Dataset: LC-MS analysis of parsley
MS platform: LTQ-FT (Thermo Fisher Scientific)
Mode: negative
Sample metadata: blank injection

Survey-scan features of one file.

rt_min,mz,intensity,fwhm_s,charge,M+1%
95.87,299.2595,1.9e3,47,-,-
95.87,831.9508,1.0e3,96,-,-
95.87,451.3434,8.4e2,150,-,-
95.87,837.2209,8.4e2,87,-,-
95.92,581.5867,2.6e3,35,-,-
95.92,1105.0062,1.9e3,18,-,-
95.92,315.7273,1.1e3,103,-,-
95.92,743.4659,9.1e2,95,-,-
95.97,480.4535,3.5e3,32,-,-
95.97,442.0192,2.3e3,32,-,-
95.97,356.4680,1.9e3,50,-,-
95.97,381.0516,1.8e3,26,-,-
95.97,409.2789,1.8e3,100,-,-
95.97,334.8656,1.8e3,50,-,-
95.97,453.2715,1.6e3,935,-,-
95.97,1348.9357,1.4e3,17,-,-
96.01,381.0439,1.1e3,41,-,-
96.06,526.1885,1.2e3,32,-,-
96.06,315.7336,1.1e3,97,-,-
96.11,436.3437,2.3e3,32,1,39
96.11,356.4770,1.0e3,18,-,-
96.21,442.0369,1.1e3,12,-,-
96.21,511.3644,9.5e2,104,-,-
96.21,480.4839,9.4e2,32,-,-
96.21,313.2387,8.3e2,193,-,-
96.26,480.4699,2.8e3,9,-,-
96.26,336.2546,1.6e3,20,-,-
96.26,408.2687,1.6e3,64,-,-
96.26,745.5481,7.9e2,303,-,-
96.36,751.7788,8.6e2,56,-,-
96.41,480.4659,3.8e3,43,-,-
96.41,502.3018,1.6e3,38,-,-
96.41,425.0259,1.2e3,100,-,-
96.41,447.2240,8.8e2,127,-,-
96.41,425.2910,8.7e2,32,-,-
96.45,442.0306,2.1e3,29,-,-
96.45,520.3410,1.8e3,90,-,-
96.45,394.6706,1.1e3,38,-,-
96.50,269.2125,8.9e2,148,-,-
96.50,599.4168,8.9e2,15,-,-
96.55,409.2878,2.0e3,37,-,-
96.55,356.4779,1.9e3,35,-,-
96.55,453.3589,9.8e2,55,-,-
96.55,960.9697,7.9e2,44,-,-
96.60,552.5205,2.4e3,23,-,-
96.65,526.2121,4.2e3,32,-,-
96.65,480.4535,3.0e3,37,-,-
96.70,581.6229,3.4e3,14,-,-
96.70,650.0491,2.8e3,14,-,-
96.70,1381.2849,2.8e3,38,-,-
96.70,480.4712,2.5e3,23,-,-
96.70,613.9349,2.3e3,23,-,-
96.70,473.2830,1.8e3,405,-,-
96.70,920.8741,1.7e3,49,-,-
96.70,736.7226,1.7e3,14,-,-
96.70,541.3749,1.1e3,100,-,-
96.70,1129.4169,8.9e2,129,-,-
96.70,671.4386,8.4e2,31,-,-
96.74,854.4886,4.1e3,20,1,65
96.74,442.0318,2.4e3,17,-,-
96.74,408.2689,2.1e3,106,-,-
96.74,705.4506,1.6e3,76,-,-
96.74,758.5009,1.4e3,26,-,-
96.74,748.4718,9.9e2,20,-,-
96.74,840.1530,9.4e2,384,-,-
96.79,784.4476,3.2e3,17,1,51
96.79,334.8666,1.9e3,55,-,-
96.79,502.2942,1.7e3,29,-,-
96.79,1348.9349,1.5e3,52,-,-
96.79,1343.9005,1.4e3,23,-,-
96.79,394.6615,1.3e3,26,-,-
96.79,425.0191,1.2e3,40,-,-
96.79,469.2296,9.1e2,54,-,-
96.79,516.8550,8.1e2,26,-,-
96.84,613.9124,4.0e3,23,-,-
96.84,736.6928,3.5e3,49,-,-
96.84,690.6501,3.2e3,29,-,-
96.84,794.4762,3.0e3,17,-,-
96.84,1381.2618,2.7e3,49,-,-
96.84,1105.0241,2.5e3,60,-,-
96.84,850.0250,2.1e3,43,-,-
96.84,381.0532,2.0e3,26,-,-
96.84,836.4781,2.0e3,29,1,47
96.84,356.4700,1.9e3,29,-,-
96.84,524.1935,1.9e3,29,-,-
96.84,1004.5705,1.7e3,46,-,-
96.84,743.5034,1.5e3,145,1,34
96.84,920.8577,1.4e3,52,-,-
96.84,1227.7944,1.4e3,29,-,-
96.89,1026.9456,9.1e2,117,-,-
96.89,431.2288,8.9e2,78,-,-
96.93,315.7321,1.4e3,52,-,-
96.93,495.3698,9.2e2,55,-,-
96.93,513.3436,8.1e2,52,-,-
96.98,480.4594,3.9e3,32,-,-
96.98,613.9248,3.8e3,64,-,-
96.98,552.5274,3.1e3,49,-,-
96.98,442.0248,2.8e3,20,-,-
96.98,356.4730,1.9e3,17,-,-
96.98,502.2993,1.7e3,11,-,-
96.98,649.9999,1.4e3,14,-,-
96.98,271.1918,1.2e3,29,-,-
96.98,394.6654,1.0e3,37,-,-
96.98,639.4481,9.0e2,92,-,-
96.98,908.9584,8.5e2,32,-,-
97.03,409.2811,2.1e3,46,-,-
97.03,468.2358,8.8e2,60,-,-
97.08,526.2040,4.1e3,23,-,-
97.08,650.0137,4.0e3,23,-,-
97.08,613.9007,3.0e3,20,-,-
97.08,690.6391,3.0e3,11,-,-
97.08,480.4468,2.9e3,29,-,-
97.08,736.6788,2.8e3,17,-,-
97.08,442.0139,2.0e3,11,-,-
97.08,581.5735,1.6e3,20,-,-
97.08,526.1895,1.5e3,34,-,-
97.08,1194.9260,1.2e3,103,-,-
97.08,480.4377,1.1e3,17,-,-
97.08,1034.8429,1.1e3,137,-,-
97.08,649.9890,9.5e2,31,-,-
97.08,611.4169,9.4e2,72,-,-
97.08,803.5642,8.3e2,23,-,-
97.17,789.3113,1.7e3,72,-,-
97.17,483.3332,1.1e3,66,-,-
97.22,337.1331,9.0e2,49,-,-
97.22,1114.1192,8.2e2,43,-,-
97.22,474.2863,8.2e2,57,-,-
97.27,1227.8150,1.3e3,14,-,-
97.27,324.2548,1.1e3,20,-,-
97.27,315.7360,1.0e3,40,-,-
97.27,541.4111,1.0e3,135,-,-
97.27,553.3753,8.5e2,118,-,-
97.27,339.2365,8.2e2,150,-,-
97.27,593.3547,7.9e2,37,-,-
97.32,736.7058,3.2e3,29,-,-
97.32,1381.2824,2.3e3,14,-,-
97.32,334.8696,1.5e3,32,-,-
97.32,527.3595,8.2e2,29,-,-
97.36,573.3234,1.0e3,160,-,-
97.41,480.4744,3.9e3,17,-,-
97.41,736.7200,3.5e3,20,-,-
97.41,552.5438,3.0e3,17,-,-
97.41,409.2938,2.2e3,14,-,-
97.41,502.3128,1.7e3,26,-,-
97.41,395.2443,1.3e3,14,-,-
97.41,681.9609,1.1e3,46,-,-
97.41,1129.4149,1.0e3,54,-,-
97.46,581.6375,4.0e3,14,-,-
97.46,526.2448,3.8e3,31,-,-
97.46,650.0593,3.5e3,14,-,-
97.46,480.4875,3.1e3,20,-,-
97.46,613.9497,2.7e3,26,-,-
97.46,736.7360,2.6e3,23,-,-
97.46,442.0463,2.0e3,17,-,-
97.46,680.5496,8.9e2,55,-,-
97.46,505.2659,8.2e2,26,-,-
97.46,611.9577,8.1e2,80,-,-
97.51,334.8755,1.8e3,54,-,-
97.51,381.0656,1.8e3,23,-,-
97.51,784.4480,8.3e2,28,-,-
97.51,990.8373,8.2e2,20,-,-
97.56,1105.0472,2.6e3,40,-,-
97.56,356.4804,1.9e3,43,-,-
97.56,315.7397,1.3e3,57,-,-
97.56,381.0687,1.3e3,65,-,-
97.56,334.8784,1.2e3,65,-,-
97.56,356.4849,1.2e3,43,-,-
97.56,1094.9310,9.4e2,162,-,-
97.56,519.9654,9.1e2,145,-,-
97.60,650.0664,1.0e3,23,-,-
97.60,526.2510,9.7e2,26,-,-
97.60,597.4009,9.6e2,118,-,-
97.60,581.6463,9.3e2,14,-,-
97.60,373.1871,8.3e2,26,-,-
97.65,713.4842,8.1e2,97,-,-
97.65,495.4428,8.1e2,43,-,-
97.70,1381.2946,2.9e3,45,-,-
97.70,281.0706,9.9e2,221,-,-
97.70,679.5877,8.3e2,20,-,-
97.70,669.4506,8.1e2,29,-,-
97.74,480.4689,3.8e3,60,-,-
97.74,736.7117,3.5e3,48,-,-
97.74,552.5379,2.9e3,43,-,-
97.74,442.0338,2.6e3,34,-,-
97.74,850.0466,2.3e3,20,-,-
97.74,381.0635,2.0e3,26,-,-
97.74,409.2896,2.0e3,37,-,-
97.74,1004.5940,1.8e3,43,-,-
97.74,502.3071,1.8e3,46,-,-
97.74,755.5276,8.8e2,95,-,-
97.79,613.9281,3.8e3,46,-,-
97.79,325.1846,3.1e3,109,-,-
97.79,697.4884,8.5e2,48,-,-
97.84,460.4459,1.0e3,28,-,-
97.84,611.4166,9.5e2,26,-,-
97.84,553.4117,9.1e2,48,-,-
97.84,480.1741,8.3e2,48,-,-
97.84,785.5048,8.2e2,77,-,-
97.84,190.5316,8.0e2,63,-,-
97.89,480.4620,3.5e3,11,-,-
